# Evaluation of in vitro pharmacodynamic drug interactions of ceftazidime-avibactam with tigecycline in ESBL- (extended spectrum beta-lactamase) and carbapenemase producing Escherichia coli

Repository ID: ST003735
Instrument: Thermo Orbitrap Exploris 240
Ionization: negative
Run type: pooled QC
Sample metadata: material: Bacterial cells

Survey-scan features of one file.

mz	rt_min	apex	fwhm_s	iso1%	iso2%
155.002	1.45	2.1e6	3	-	-
66.010	1.45	1.2e6	3	-	-
203.940	1.45	4.2e5	23	-	-
271.228	1.45	3.5e5	9	-	-
499.237	1.45	2.5e5	4	-	-
205.938	1.45	2.3e5	23	-	-
233.155	1.45	1.7e5	4	-	-
121.029	1.45	1.6e5	18	-	-
84.009	1.45	1.4e5	9	-	-
133.041	1.45	1.2e5	9	-	-
297.171	1.45	1.1e5	6	-	-
369.302	1.45	8.7e4	7	-	-
220.147	1.46	1.0e6	4	7	-
467.141	1.46	4.9e5	5	25	-
375.180	1.46	4.4e5	4	26	-
431.211	1.46	3.1e5	4	-	-
391.075	1.46	2.7e5	4	-	-
382.109	1.46	2.4e5	6	-	-
295.137	1.46	2.0e5	8	-	-
389.164	1.46	2.0e5	6	-	-
323.169	1.46	1.8e5	9	-	-
73.295	1.46	1.7e5	4	-	-
391.153	1.46	1.6e5	4	-	-
374.209	1.46	1.6e5	3	-	-
430.235	1.46	1.4e5	4	-	-
245.140	1.46	1.2e5	6	-	-
427.185	1.46	1.1e5	4	-	-
384.107	1.46	1.0e5	4	-	-
201.078	1.46	1.0e5	19	-	-
283.138	1.46	1.0e5	7	-	-
311.187	1.47	1.5e6	6	18	-
329.153	1.47	5.9e5	4	26	30
191.108	1.47	3.2e5	4	-	-
393.073	1.47	3.0e5	4	-	-
356.172	1.47	2.4e5	6	-	-
467.125	1.47	1.8e5	5	-	-
205.160	1.47	1.7e5	24	-	-
192.116	1.47	1.1e5	5	-	-
397.227	1.47	1.0e5	18	-	-
309.171	1.48	1.5e6	6	16	-
269.212	1.48	2.7e5	5	-	-
87.009	1.48	1.9e5	20	-	-
266.151	1.48	1.3e5	19	-	-
313.239	1.48	1.2e5	8	-	-
701.995	1.48	1.1e5	7	-	-
118.927	1.48	1.0e5	18	-	-
101.061	1.49	1.3e6	20	-	-
239.970	1.49	3.4e5	20	-	-
216.089	1.49	1.8e5	17	-	-
325.148	1.49	1.0e5	7	-	-
195.977	1.49	8.7e4	8	-	-
172.063	1.50	1.0e6	7	-	-
213.090	1.50	6.5e5	16	-	-
225.090	1.50	5.2e5	12	-	-
211.074	1.50	5.0e5	4	-	-
184.063	1.50	4.7e5	8	-	-
170.047	1.50	4.3e5	2	-	-
210.079	1.50	4.0e5	8	-	-
182.047	1.50	3.8e5	5	-	-
117.929	1.50	3.6e5	19	-	-
252.100	1.50	3.6e5	8	-	-
237.090	1.50	3.4e5	2	-	-
197.058	1.50	3.3e5	3	-	-
158.047	1.50	3.2e5	3	-	-
196.063	1.50	3.1e5	6	-	-
173.047	1.50	3.0e5	2	-	-
212.094	1.50	2.8e5	6	-	-
264.100	1.50	2.8e5	4	-	-
199.074	1.50	2.8e5	9	-	-
223.074	1.50	2.6e5	2	-	-
188.058	1.50	2.5e5	8	-	-
239.105	1.50	2.5e5	6	-	-
238.085	1.50	2.5e5	2	-	-
155.108	1.50	2.5e5	4	-	-
187.074	1.50	2.4e5	8	-	-
183.068	1.50	2.3e5	12	-	-
214.074	1.50	2.1e5	2	-	-
200.058	1.50	2.1e5	9	-	-
250.085	1.50	2.0e5	4	-	-
174.042	1.50	1.9e5	5	-	-
291.111	1.50	1.9e5	6	-	-
229.085	1.50	1.8e5	6	-	-
226.085	1.50	1.7e5	3	-	-
278.116	1.50	1.7e5	13	-	-
251.105	1.50	1.6e5	14	-	-
224.094	1.50	1.6e5	16	-	-
293.127	1.50	1.6e5	7	-	-
243.100	1.50	1.5e5	19	-	-
255.100	1.50	1.4e5	9	-	-
215.069	1.50	1.4e5	4	-	-
254.116	1.50	1.2e5	5	-	-
191.058	1.50	1.2e5	5	-	-
212.058	1.50	1.1e5	4	-	-
213.053	1.50	1.1e5	5	-	-
227.069	1.50	1.0e5	6	-	-
83.058	1.51	3.3e5	2	-	-
270.208	1.51	1.9e5	6	-	-
195.139	1.51	1.1e5	11	-	-
281.143	1.51	1.0e5	3	-	-
236.096	1.52	8.3e5	5	17	-
79.944	1.52	5.5e5	3	-	-
239.129	1.52	4.5e5	5	-	-
243.197	1.52	3.2e5	4	-	-
295.155	1.52	1.9e5	5	-	-
241.968	1.52	1.9e5	16	-	-
251.995	1.52	1.4e5	9	-	-
85.949	1.52	1.3e5	3	-	-
168.103	1.52	1.3e5	2	-	-
249.113	1.53	1.6e6	5	15	-
759.518	1.53	1.0e6	6	58	-
776.552	1.53	2.8e5	4	-	-
355.195	1.53	2.5e5	6	-	-
771.518	1.53	2.4e5	5	58	-
82.834	1.53	2.0e5	4	-	-
743.487	1.53	1.9e5	4	-	-
80.055	1.53	1.9e5	4	-	-
83.170	1.53	1.9e5	3	-	-
241.181	1.53	1.5e5	6	-	-
88.004	1.53	1.2e5	16	-	-
81.501	1.53	9.7e4	3	-	-
131.036	1.54	2.1e6	4	-	-
761.533	1.54	1.9e6	5	48	13
255.124	1.54	9.1e5	6	15	-
117.021	1.54	6.3e5	3	-	-
707.487	1.54	4.0e5	5	46	-
731.486	1.54	3.9e5	5	-	-
120.020	1.54	3.8e5	4	-	-
175.063	1.54	3.7e5	7	-	-
161.047	1.54	2.7e5	13	-	-
164.047	1.54	2.0e5	22	-	-
291.164	1.54	1.3e5	5	-	-
165.041	1.54	1.3e5	18	-	-
156.057	1.54	1.0e5	20	-	-
285.905	1.54	9.9e4	2	-	-
717.471	1.55	1.8e6	5	48	-
185.118	1.55	6.0e5	6	-	-
275.011	1.55	5.8e5	17	-	-
341.179	1.55	4.7e5	4	-	-
787.549	1.55	3.9e5	6	55	-
215.165	1.55	3.0e5	8	-	-
277.145	1.55	2.6e5	5	-	-
229.181	1.55	2.2e5	5	-	-
279.160	1.55	2.0e5	5	-	-
202.074	1.55	2.0e5	13	-	-
187.063	1.55	1.9e5	6	-	-
169.052	1.55	1.8e5	6	-	-
235.098	1.55	1.6e5	4	-	-
173.058	1.55	1.2e5	9	-	-
214.093	1.55	9.8e4	6	-	-
663.424	1.55	9.5e4	3	-	-
691.455	1.56	1.6e6	5	48	-
705.471	1.56	5.9e5	4	42	-
104.026	1.56	5.8e5	4	-	-
722.505	1.56	5.6e5	5	26	-
665.440	1.56	5.5e5	4	40	-
735.481	1.56	4.1e5	2	33	-
135.031	1.56	2.5e5	4	-	-
761.497	1.56	2.4e5	4	71	-
687.980	1.56	2.3e5	18	-	-
189.078	1.56	2.2e5	6	-	-
96.009	1.56	1.6e5	18	-	-
679.456	1.56	1.5e5	5	-	-
85.004	1.56	1.2e5	20	-	-
182.989	1.56	9.4e4	22	-	-
69.009	1.57	1.9e6	3	-	-
90.010	1.57	1.9e6	4	-	-
269.140	1.57	1.7e6	3	12	-
99.020	1.57	1.4e6	3	-	-
108.020	1.57	1.3e6	3	-	-
65.999	1.57	1.2e6	4	-	-
67.030	1.57	1.2e6	4	-	-
145.052	1.57	1.1e6	6	-	-
68.014	1.57	1.1e6	4	-	-
114.936	1.57	1.0e6	6	-	-
201.000	1.57	9.4e5	3	-	-
122.036	1.57	7.2e5	4	-	-
116.026	1.57	6.8e5	4	-	-
763.513	1.57	6.3e5	2	44	-
118.041	1.57	5.9e5	7	-	-
66.018	1.57	5.3e5	4	-	-
327.164	1.57	5.2e5	2	-	-
93.010	1.57	5.0e5	3	-	-
134.036	1.57	4.9e5	4	-	-
116.935	1.57	4.8e5	6	-	-
107.025	1.57	4.1e5	4	-	-
845.657	1.57	4.1e5	4	-	-
95.025	1.57	4.0e5	5	-	-
789.529	1.57	3.9e5	3	42	-
273.134	1.57	3.8e5	4	-	-
206.960	1.57	3.8e5	17	-	-
307.195	1.57	3.2e5	2	-	-
89.015	1.57	2.8e5	6	-	-
94.005	1.57	2.7e5	4	-	-
143.036	1.57	2.6e5	7	-	-
119.036	1.57	2.5e5	4	-	-
645.450	1.57	2.4e5	2	-	-
72.993	1.57	2.2e5	18	-	-
135.020	1.57	2.0e5	4	-	-
160.063	1.57	1.9e5	6	-	-
146.047	1.57	1.8e5	4	-	-
134.060	1.57	1.6e5	3	-	-
64.007	1.57	1.6e5	6	-	-
391.180	1.57	1.6e5	4	-	-
190.074	1.57	1.6e5	21	-	-
119.025	1.57	1.3e5	8	-	-
139.051	1.57	8.8e4	4	-	-
728.523	1.58	1.6e6	3	43	-
459.206	1.58	1.5e6	3	-	-
181.018	1.58	1.5e6	2	-	-
730.540	1.58	1.1e6	3	47	-
266.074	1.58	9.8e5	3	-	-
76.500	1.58	9.3e5	3	-	-
230.983	1.58	9.1e5	3	-	-
377.164	1.58	8.9e5	2	-	-
634.445	1.58	8.2e5	3	-	-
227.129	1.58	8.2e5	3	-	-
674.476	1.58	7.9e5	3	44	-
201.150	1.58	7.3e5	3	-	-
169.087	1.58	7.1e5	3	-	-
700.491	1.58	7.0e5	3	49	-
147.947	1.58	6.6e5	20	-	-
691.511	1.58	5.9e5	3	17	-
101.024	1.58	5.7e5	3	-	-
257.140	1.58	4.6e5	3	-	-
676.492	1.58	4.6e5	3	57	-
379.217	1.58	4.4e5	2	-	-
167.038	1.58	4.3e5	3	-	-
155.072	1.58	4.3e5	3	-	-
241.145	1.58	4.3e5	4	-	-
98.025	1.58	4.1e5	4	-	-
197.082	1.58	4.0e5	3	-	-
217.145	1.58	3.9e5	2	-	-
499.237	1.58	3.9e5	2	-	-
275.140	1.58	3.6e5	3	-	-
267.091	1.58	3.6e5	3	-	-
149.945	1.58	3.5e5	20	-	-
229.145	1.58	3.3e5	4	-	-
215.129	1.58	3.3e5	3	-	-
241.031	1.58	3.1e5	3	-	-
79.615	1.58	3.1e5	2	-	-
712.492	1.58	3.1e5	3	-	-
211.134	1.58	2.8e5	6	-	-
76.611	1.58	2.7e5	2	-	-
231.160	1.58	2.6e5	2	-	-
285.134	1.58	2.6e5	4	-	-
243.124	1.58	2.5e5	4	-	-
199.134	1.58	2.5e5	4	-	-
325.166	1.58	2.4e5	3	-	-
523.304	1.58	2.4e5	2	-	-
245.140	1.58	2.3e5	3	-	-
225.150	1.58	2.2e5	4	-	-
756.554	1.58	2.1e5	4	-	-
287.223	1.58	2.1e5	3	-	-
353.198	1.58	2.1e5	3	-	-
180.034	1.58	2.0e5	3	-	-
127.077	1.58	2.0e5	3	-	-
285.207	1.58	1.8e5	7	-	-
185.083	1.58	1.8e5	6	-	-
183.139	1.58	1.6e5	11	-	-
740.523	1.58	1.6e5	2	-	-
299.161	1.58	1.6e5	4	-	-
103.957	1.58	1.6e5	21	-	-
121.041	1.58	1.5e5	7	-	-
217.108	1.58	1.2e5	4	-	-
141.092	1.58	1.1e5	11	-	-
251.059	1.59	1.6e6	3	-	-
187.134	1.59	1.5e6	3	-	-
228.161	1.59	1.2e6	2	-	-
200.093	1.59	1.2e6	3	-	-
183.103	1.59	1.1e6	3	-	-
212.835	1.59	1.0e6	3	-	-
169.098	1.59	1.0e6	3	-	-
123.902	1.59	9.6e5	31	-	-
214.833	1.59	9.4e5	3	-	-
157.087	1.59	9.2e5	3	-	-
163.077	1.59	8.6e5	3	-	-
216.994	1.59	8.5e5	3	-	-
207.012	1.59	7.4e5	5	-	-
259.109	1.59	6.8e5	3	-	-
325.120	1.59	6.6e5	2	-	-
199.109	1.59	6.1e5	2	-	-
371.117	1.59	5.1e5	3	-	-
277.123	1.59	4.6e5	3	-	-
199.098	1.59	4.0e5	4	-	-
125.900	1.59	3.8e5	33	-	-
159.068	1.59	3.8e5	3	-	-
216.830	1.59	3.6e5	4	-	-
213.113	1.59	3.3e5	3	-	-
632.430	1.59	3.1e5	4	-	-
492.310	1.59	2.6e5	2	-	-
201.113	1.59	2.6e5	3	-	-
187.098	1.59	2.5e5	4	-	-
237.113	1.59	2.4e5	3	-	-
125.899	1.59	2.3e5	12	-	-
71.014	1.59	2.2e5	5	-	-
225.113	1.59	2.0e5	3	-	-
203.129	1.59	2.0e5	2	-	-
205.867	1.59	1.9e5	4	-	-
127.897	1.59	1.9e5	9	-	-
243.160	1.59	1.5e5	4	-	-
134.047	1.59	1.5e5	5	-	-
492.273	1.59	1.5e5	3	-	-
480.310	1.59	1.1e5	4	-	-
221.801	1.60	2.1e6	3	-	-
225.796	1.60	1.2e6	4	-	-
312.731	1.60	8.8e5	2	-	-
314.729	1.60	5.9e5	2	-	-
233.093	1.60	4.1e5	2	-	-
310.733	1.60	3.8e5	4	-	-
316.727	1.60	2.3e5	2	-	-
214.145	1.60	2.2e5	2	-	-
155.083	1.60	1.5e5	2	-	-
109.041	1.61	1.4e6	5	-	-
132.057	1.61	7.0e5	5	-	-
241.083	1.61	4.1e5	4	-	-
131.036	1.61	3.9e5	3	-	-
150.067	1.61	2.5e5	5	-	-
134.073	1.61	2.0e5	6	-	-
277.060	1.61	1.7e5	2	-	-
185.093	1.61	1.3e5	3	-	-
153.067	1.61	1.2e5	3	-	-
424.248	1.62	4.3e5	7	20	-
123.057	1.62	2.7e5	6	-	-
143.071	1.62	2.1e5	8	-	-
319.130	1.62	1.3e5	5	-	-
586.347	1.62	8.3e4	4	-	-
87.045	1.63	5.0e5	15	-	-
181.992	1.65	1.7e5	4	-	-
285.113	1.65	1.4e5	2	-	-
196.071	1.65	1.3e5	5	-	-
137.025	1.65	9.6e4	3	-	-
714.042	1.65	9.3e4	6	-	-
129.019	1.65	9.2e4	6	-	-
412.319	1.65	8.7e4	4	-	-
132.868	1.66	1.9e6	5	-	-
109.041	1.67	9.3e5	2	-	-
91.030	1.67	7.1e5	2	-	-
145.052	1.67	5.7e5	2	-	-
124.052	1.67	4.9e5	2	-	-
107.036	1.67	4.9e5	2	-	-
107.045	1.67	4.6e5	2	-	-
132.057	1.67	4.2e5	2	-	-
130.041	1.67	3.7e5	2	-	-
118.041	1.67	3.1e5	2	-	-
120.057	1.67	3.1e5	2	-	-
131.036	1.67	2.7e5	2	-	-
133.052	1.67	2.7e5	2	-	-
159.068	1.67	2.5e5	2	-	-
105.046	1.67	2.3e5	2	-	-
93.035	1.67	2.2e5	7	-	-
163.063	1.67	2.1e5	2	-	-
136.052	1.67	2.1e5	2	-	-
148.052	1.67	2.1e5	2	-	-
110.036	1.67	2.1e5	3	-	-
122.036	1.67	2.0e5	3	-	-
114.936	1.67	1.7e5	2	-	-
134.036	1.67	1.7e5	3	-	-
173.084	1.67	1.3e5	4	-	-
194.974	1.68	7.6e5	3	-	-
196.972	1.68	3.8e5	2	-	-
163.908	1.68	3.5e5	2	-	-
252.841	1.68	2.5e5	4	-	-
254.839	1.68	2.5e5	2	-	-
154.943	1.68	2.0e5	2	-	-
123.057	1.68	1.5e5	2	-	-
150.067	1.68	1.5e5	2	-	-
66.010	1.68	1.4e5	2	-	-
96.057	1.68	1.0e5	3	-	-
186.114	1.69	2.3e5	7	-	-
90.010	1.69	1.4e5	4	-	-
163.040	1.70	8.3e5	6	10	-
91.055	1.70	1.6e5	6	-	-
134.895	1.71	4.1e5	10	-	-
112.017	1.71	3.9e5	2	-	-
208.919	1.71	3.1e5	4	-	-
133.992	1.71	2.9e5	4	-	-
245.029	1.71	2.9e5	3	-	-
261.003	1.71	1.5e5	2	-	-
136.892	1.71	1.5e5	9	-	-
193.023	1.71	1.2e5	3	-	-
134.866	1.72	6.9e5	16	-	-
173.829	1.72	2.5e5	38	-	-
210.916	1.72	1.6e5	4	-	-
284.969	1.72	1.4e5	3	-	-
153.023	1.72	9.2e4	4	-	-
199.953	1.72	9.0e4	2	-	-
160.936	1.74	9.3e4	16	-	-
180.034	1.76	5.1e5	4	5	-
171.012	1.76	4.5e5	6	-	-
285.146	1.76	1.5e5	7	-	-
145.087	1.76	1.5e5	15	-	-
194.906	1.78	2.0e5	46	-	-
155.874	1.79	5.3e5	4	-	-
107.036	1.79	2.0e5	3	-	-
157.872	1.79	1.4e5	4	-	-
145.052	1.79	1.3e5	3	-	-
315.095	1.79	1.1e5	5	-	-
179.919	1.80	9.7e4	4	-	-
171.012	1.81	1.2e6	3	-	-
181.018	1.81	9.2e4	4	-	-
